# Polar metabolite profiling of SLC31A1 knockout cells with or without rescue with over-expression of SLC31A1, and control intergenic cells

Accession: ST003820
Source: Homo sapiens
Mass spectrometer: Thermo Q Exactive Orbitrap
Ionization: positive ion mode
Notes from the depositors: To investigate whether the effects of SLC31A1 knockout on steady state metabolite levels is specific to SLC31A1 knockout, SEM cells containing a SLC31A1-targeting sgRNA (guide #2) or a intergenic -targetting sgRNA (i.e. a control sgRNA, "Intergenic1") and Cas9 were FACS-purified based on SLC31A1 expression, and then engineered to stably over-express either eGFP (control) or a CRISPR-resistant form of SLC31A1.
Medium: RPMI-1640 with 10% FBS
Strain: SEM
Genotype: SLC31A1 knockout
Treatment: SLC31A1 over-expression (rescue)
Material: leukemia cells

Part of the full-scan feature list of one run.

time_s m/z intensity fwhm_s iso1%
529 179.040 2.0e6 17 -
529 285.047 1.9e6 16 -
529 177.043 1.9e6 16 -
529 292.103 1.6e6 10 -
529 391.053 1.6e6 16 -
529 393.050 1.6e6 16 -
529 719.058 1.6e6 16 -
529 283.050 1.6e6 14 -
529 503.051 1.1e6 16 -
529 450.048 1.1e6 16 -
529 495.063 8.9e5 16 -
529 389.056 7.5e5 16 -
529 316.056 6.8e5 10 -
529 390.060 6.4e5 6 -
529 124.073 5.6e5 8 -
529 721.055 5.4e5 11 -
529 332.147 5.1e5 21 -
529 607.060 4.4e5 11 -
529 230.077 4.4e5 13 -
529 457.139 4.1e5 8 -
529 260.087 3.9e5 10 -
529 658.067 3.3e5 11 -
530 501.054 2.6e6 14 -
530 78.067 2.5e6 10 -
530 132.060 1.9e6 10 -
530 129.139 1.8e6 16 -
530 87.092 1.8e6 83 -
530 194.066 1.6e6 13 -
530 159.076 1.6e6 8 -
530 98.984 1.0e6 11 -
530 707.076 7.4e5 16 -
530 447.050 7.1e5 8 -
530 458.123 5.9e5 10 -
530 164.029 5.8e5 6 -
530 181.037 5.1e5 14 -
530 80.948 5.0e5 17 -
532 164.091 2.2e6 17 -
532 305.084 2.2e6 6 -
532 385.154 2.0e6 8 -
532 422.050 1.9e6 10 -
532 133.063 1.8e6 17 -
532 414.065 1.7e6 11 -
532 344.073 1.7e6 10 -
532 139.123 1.6e6 103 -
532 377.050 1.1e6 13 -
532 132.025 1.1e6 11 -
532 258.140 8.5e5 21 -
532 132.087 6.2e5 16 -
532 149.023 5.9e5 105 -
532 131.081 4.5e5 41 -
532 98.096 3.4e5 37 -
534 258.132 2.9e6 11 -
534 397.154 2.8e6 6 -
534 388.080 2.7e6 10 -
534 258.218 2.7e6 13 -
534 261.605 1.8e6 10 -
534 445.163 1.4e6 6 -
534 428.112 1.1e6 6 -
534 86.096 1.1e6 14 -
534 304.586 1.0e6 5 -
534 518.039 1.0e6 16 -
534 387.084 9.8e5 11 -
534 157.074 9.4e5 16 -
534 240.099 8.9e5 11 -
534 523.199 8.5e5 5 -
534 384.066 6.7e5 6 -
534 117.076 5.4e5 11 -
534 71.072 5.1e5 10 -
534 189.123 4.8e5 35 -
534 178.058 4.5e5 11 -
534 91.735 4.4e5 14 -
534 102.071 3.1e5 10 -
535 389.179 2.3e6 11 -
535 251.124 2.0e6 13 -
535 135.095 2.0e6 14 -
535 536.118 1.8e6 6 -
535 256.093 1.4e6 14 -
535 676.064 1.4e6 14 -
535 98.984 1.2e6 8 -
535 318.077 1.1e6 14 -
535 340.025 8.5e5 13 -
535 186.160 8.2e5 29 -
535 270.110 7.9e5 13 -
535 71.073 7.2e5 13 -
535 87.063 7.2e5 17 -
535 246.181 6.7e5 14 -
535 247.973 6.6e5 10 -
535 196.064 5.8e5 11 -
535 212.164 4.2e5 21 -
537 296.065 1.6e6 14 -
537 666.132 1.4e6 13 -
537 258.063 1.3e6 17 -
537 258.083 1.2e6 16 -
537 269.094 1.2e6 10 -
537 265.104 9.8e5 13 -
537 431.147 9.0e5 10 -
537 138.066 4.1e5 21 -
537 132.049 3.3e5 14 -
538 111.055 2.0e6 25 -
538 232.082 1.0e6 17 -
538 612.170 6.9e5 13 -
538 290.135 5.8e5 14 -
538 238.082 5.7e5 11 -
538 172.116 4.9e5 24 -
538 258.075 4.8e5 16 -
540 117.139 4.2e5 21 -
542 405.209 1.6e6 19 -
542 144.065 2.8e5 14 -
543 126.091 2.2e5 13 -
543 203.103 2.1e5 14 -
545 371.042 1.7e6 16 -
545 108.056 8.7e5 17 -
545 116.063 8.6e5 22 -
545 270.054 7.3e5 13 -
545 309.129 6.1e5 14 -
545 217.129 6.0e5 14 -
545 119.045 5.1e5 16 -
545 101.017 3.1e5 16 -
545 187.071 3.1e5 14 -
545 216.098 2.9e5 11 -
545 241.154 2.9e5 38 -
545 226.083 2.3e5 19 -
545 185.963 1.9e5 10 -
546 141.999 1.1e6 13 -
546 188.103 7.5e5 11 -
546 245.077 5.1e5 11 -
546 193.097 5.0e5 21 -
546 194.102 4.3e5 11 -
546 153.066 3.7e5 19 -
546 210.087 3.6e5 30 -
546 431.385 3.4e5 40 -
546 214.180 2.7e5 16 -
546 237.108 2.2e5 6 -
546 193.133 2.2e5 11 -
546 297.057 2.1e5 8 -
548 155.045 2.2e6 11 -
548 84.044 2.0e6 5 -
548 218.113 4.4e5 10 -
548 284.196 3.7e5 21 -
548 228.098 2.6e5 17 -
548 224.076 2.6e5 14 -
548 209.033 2.4e5 13 -
548 185.056 2.1e5 13 -
549 345.077 9.5e5 14 -
549 104.103 7.9e5 19 -
549 377.203 6.6e5 13 -
549 147.094 6.0e5 21 -
549 333.065 4.6e5 35 -
549 294.054 4.4e5 24 -
549 329.145 4.0e5 21 -
549 123.988 3.7e5 11 -
549 125.107 3.6e5 16 -
549 502.137 2.8e5 11 -
549 198.112 2.7e5 37 -
549 211.071 2.5e5 16 -
549 241.082 2.2e5 10 -
549 325.127 2.1e5 6 -
549 142.123 2.0e5 16 -
549 105.066 1.8e5 11 -
551 248.035 2.3e6 14 -
551 72.081 2.0e6 45 -
551 229.118 1.4e6 16 15
551 339.108 1.3e6 11 -
551 109.101 4.6e5 14 -
551 194.052 2.6e5 13 -
551 156.138 2.0e5 10 -
553 192.039 6.8e5 11 -
553 426.048 2.9e5 8 -
554 104.103 1.1e6 18 -
554 100.112 6.9e5 57 -
554 316.127 6.7e5 11 -
554 304.161 5.4e5 18 -
554 236.136 5.1e5 13 -
554 170.117 3.4e5 21 -
554 104.135 3.3e5 32 -
554 298.097 2.3e5 10 -
556 73.076 9.4e5 6 -
556 111.055 9.2e5 29 -
556 130.058 8.7e5 14 -
556 130.089 8.1e5 16 -
556 686.098 7.0e5 10 -
556 191.040 6.3e5 10 -
556 130.011 6.0e5 10 -
556 156.113 3.7e5 11 -
556 104.113 3.6e5 13 -
556 286.151 3.3e5 11 -
556 171.055 3.2e5 10 -
556 112.095 2.7e5 30 -
557 130.045 2.4e6 18 -
557 147.068 2.0e6 6 -
557 131.047 1.8e6 14 -
557 182.084 8.1e5 22 -
557 470.261 7.7e5 11 -
557 73.790 7.7e5 14 -
557 151.048 7.1e5 13 -
557 143.154 6.8e5 316 -
557 147.122 6.6e5 11 -
557 105.104 6.3e5 29 -
557 130.040 5.3e5 8 -
557 73.789 4.9e5 14 -
557 245.233 4.4e5 40 -
557 184.144 4.1e5 40 -
557 155.106 3.4e5 46 -
557 768.090 3.3e5 13 -
557 144.138 3.0e5 21 -
557 374.131 2.8e5 11 -
557 266.109 2.5e5 26 -
557 197.092 2.5e5 35 -
557 399.187 2.3e5 16 -
557 230.113 2.0e5 19 -
557 82.065 1.9e5 29 -
559 235.634 1.6e6 16 -
559 110.027 1.1e6 13 -
559 332.562 8.0e5 19 -
559 542.068 6.3e5 10 -
559 185.032 5.5e5 10 -
559 152.032 4.4e5 13 -
559 104.078 3.6e5 24 -
559 168.077 3.4e5 45 -
559 116.107 3.2e5 29 -
559 124.041 3.0e5 25 -
559 80.049 3.0e5 46 -
559 154.061 2.6e5 18 -
559 438.379 2.3e5 11 -
561 190.118 9.1e5 14 -
561 147.086 8.7e5 16 -
561 147.088 7.3e5 13 -
561 112.039 4.2e5 19 -
561 761.588 4.2e5 29 -
561 130.034 3.8e5 10 -
561 358.164 3.3e5 14 -
561 85.028 3.2e5 14 -
561 130.037 3.1e5 11 -
561 158.117 3.0e5 26 -
561 107.060 2.1e5 16 -
561 103.131 1.8e5 40 -
562 147.072 2.4e6 10 -
562 130.059 6.3e5 14 -
562 170.165 4.9e5 32 -
562 225.054 4.5e5 22 -
562 111.075 1.9e5 22 -
564 126.017 3.5e5 10 -
564 147.064 3.4e5 13 -
564 392.287 2.9e5 22 -
564 147.031 2.8e5 8 -
564 259.093 2.5e5 10 -
564 279.159 2.1e5 37 -
565 167.048 1.4e6 13 -
565 272.171 1.1e6 35 -
565 112.112 1.0e6 51 -
565 249.108 9.3e5 30 -
565 523.048 6.5e5 8 -
565 398.033 5.9e5 11 -
565 251.036 5.6e5 11 -
565 243.097 5.6e5 27 -
565 143.049 5.2e5 13 -
565 147.125 4.8e5 10 -
565 106.111 4.1e5 25 -
565 108.011 3.9e5 11 -
565 203.223 3.5e5 32 -
565 276.155 2.7e5 10 -
565 117.102 2.2e5 21 -
567 199.071 1.7e6 16 -
567 230.186 1.7e6 27 -
567 158.165 1.2e6 65 -
567 169.986 1.1e6 18 -
567 89.107 8.9e5 24 -
567 389.178 7.1e5 11 -
567 329.193 5.0e5 8 -
567 148.004 4.9e5 16 -
567 267.107 4.8e5 27 -
567 773.078 4.2e5 8 -
567 126.027 3.3e5 10 -
567 420.015 3.1e5 13 -
567 230.044 2.6e5 11 -
567 173.128 2.2e5 16 -
567 196.057 2.1e5 8 -
569 473.120 2.3e6 14 20
569 129.139 2.2e6 38 -
569 88.039 1.1e6 13 -
569 205.118 6.5e5 13 -
569 74.024 6.3e5 11 -
569 342.166 1.8e5 18 -
570 134.058 6.3e5 10 -
570 176.103 6.1e5 11 -
570 157.061 6.0e5 16 -
570 133.056 3.8e5 18 -
570 207.124 3.6e5 18 -
570 91.058 3.1e5 16 -
570 215.114 2.2e5 13 -
570 125.076 1.9e5 13 -
572 122.071 2.5e6 35 -
572 95.060 2.1e6 22 -
572 227.148 1.4e6 13 -
572 147.168 1.3e6 48 -
572 219.134 1.1e6 14 -
572 112.087 1.1e6 22 -
572 104.111 6.1e5 32 -
572 666.133 4.7e5 11 -
572 502.066 3.3e5 22 -
572 136.087 3.2e5 21 -
572 304.114 3.1e5 10 -
572 112.051 3.0e5 18 -
572 134.045 2.7e5 10 -
572 344.066 2.7e5 11 -
572 72.044 2.7e5 19 -
572 140.082 2.7e5 16 -
572 171.017 2.5e5 8 -
572 201.087 2.5e5 16 -
572 152.034 2.4e5 14 -
572 231.190 2.3e5 27 -
572 100.039 2.2e5 35 -
572 278.134 2.1e5 10 -
572 181.061 2.0e5 13 -
572 301.187 1.9e5 11 -
572 277.103 1.9e5 13 -
573 90.091 1.6e6 11 -
573 212.053 1.0e6 13 -
573 144.048 9.7e5 35 -
573 233.077 6.9e5 16 -
573 172.060 6.2e5 14 -
573 177.025 4.0e5 13 -
573 142.098 2.3e5 16 -
573 104.067 2.0e5 8 -
575 190.071 1.9e6 11 -
575 263.087 1.6e6 13 -
575 128.071 5.8e5 14 -
575 245.077 3.6e5 18 -
575 128.107 3.0e5 45 -
575 196.108 2.9e5 19 -
575 187.071 2.8e5 16 -
575 188.176 2.7e5 21 -
575 141.051 2.6e5 38 -
575 285.069 2.2e5 6 -
575 82.014 2.0e5 38 -
575 200.164 2.0e5 13 -
575 131.162 1.9e5 14 -
577 144.982 2.4e6 14 5
577 101.060 1.5e6 13 -
577 227.114 1.2e6 14 -
577 153.000 5.5e5 57 -
577 109.101 3.7e5 32 -
577 290.269 3.3e5 19 -
577 144.138 3.1e5 16 -
577 142.123 2.7e5 19 -
577 176.092 2.3e5 13 -
577 358.072 2.1e5 16 -
577 169.133 2.0e5 16 -
578 100.076 1.2e6 13 -
578 189.087 8.8e5 13 -
578 203.114 5.0e5 11 -
578 162.076 4.7e5 16 -
578 115.075 4.1e5 13 -
578 361.172 3.9e5 14 -
578 377.050 3.7e5 10 -
578 171.149 3.4e5 43 -
578 267.097 3.2e5 10 -
578 419.189 2.7e5 14 -
578 237.196 2.7e5 19 -
578 191.066 2.6e5 14 -
578 263.074 2.0e5 10 -
578 213.122 1.8e5 8 -
580 90.091 2.1e6 10 -
580 229.082 9.4e5 10 -
580 391.194 5.6e5 14 -
580 185.056 5.0e5 10 -
580 205.082 3.8e5 19 -
580 96.081 2.9e5 19 -
580 274.103 2.7e5 18 -
580 124.041 2.6e5 13 -
580 177.087 2.3e5 13 -
580 217.082 2.2e5 11 -
581 252.108 1.6e6 8 -
581 244.165 1.0e6 34 -
581 202.155 9.6e5 21 -
581 363.187 8.7e5 10 -
581 333.177 8.5e5 11 -
581 118.065 7.7e5 18 -
581 98.071 6.5e5 13 -
581 399.117 4.6e5 11 -
581 142.061 3.4e5 10 -
581 99.055 3.3e5 45 -
581 211.071 3.2e5 19 -
581 117.066 2.7e5 13 -
581 244.191 2.6e5 21 -
581 189.123 2.3e5 16 -
581 150.076 2.3e5 8 -
581 116.082 2.2e5 14 -
583 234.077 1.0e6 6 -
583 425.044 9.4e5 18 -
583 199.144 8.3e5 8 -
583 257.148 7.3e5 8 -
583 250.051 5.1e5 6 -
583 242.077 4.2e5 6 -
583 178.123 2.9e5 19 -
585 161.128 2.4e6 13 -
585 238.045 8.4e5 10 -
586 263.049 2.5e6 22 -
586 110.057 1.4e6 11 -
586 538.134 1.1e6 18 -
